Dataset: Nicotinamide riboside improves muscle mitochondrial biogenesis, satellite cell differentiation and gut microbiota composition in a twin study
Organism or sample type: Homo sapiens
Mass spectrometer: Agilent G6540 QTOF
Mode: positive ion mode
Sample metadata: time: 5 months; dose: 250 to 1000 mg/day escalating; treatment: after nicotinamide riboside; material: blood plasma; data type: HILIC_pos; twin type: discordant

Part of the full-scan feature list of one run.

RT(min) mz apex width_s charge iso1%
8.43 675.675 4.6e2 18 - -
8.46 136.931 5.2e2 20 - -
8.46 386.864 5.0e2 7 - -
8.46 565.564 4.9e2 6 - -
8.48 307.915 5.3e2 13 - -
8.48 658.510 4.8e2 18 - -
8.49 284.295 7.6e2 29 - -
8.49 229.197 5.9e2 4 - -
8.49 312.326 4.3e2 23 - -
8.50 124.039 4.5e2 9 - -
8.51 316.321 5.0e2 29 - -
8.53 111.055 4.3e2 20 - -
8.54 152.947 7.1e2 5 - -
8.54 214.917 4.8e2 16 - -
8.54 336.320 4.6e2 15 - -
8.56 312.363 4.3e2 4 - -
8.57 157.170 4.2e2 7 - -
8.59 394.166 1.1e3 9 - -
8.59 437.342 6.1e2 13 - -
8.59 143.117 5.9e2 10 - -
8.59 239.149 4.0e2 15 - -
8.60 468.385 7.6e2 3 - -
8.60 395.356 4.2e2 10 - -
8.60 146.075 3.7e2 3 - -
8.61 225.131 7.1e2 8 - -
8.61 378.322 4.1e2 12 - -
8.62 664.460 6.1e2 7 - -
8.62 272.233 4.3e2 7 - -
8.62 271.916 4.1e2 15 - -
8.63 322.285 3.9e2 8 - -
8.65 614.482 6.6e2 27 - -
8.65 398.372 4.8e2 6 - -
8.65 229.199 4.7e2 8 - -
8.66 239.081 4.2e2 9 - -
8.66 395.166 3.8e2 10 - -
8.67 137.071 4.8e2 13 - -
8.67 372.273 3.8e2 7 - -
8.68 323.930 3.8e2 5 - -
8.69 468.389 6.5e2 14 - -
8.69 312.361 5.5e2 25 - -
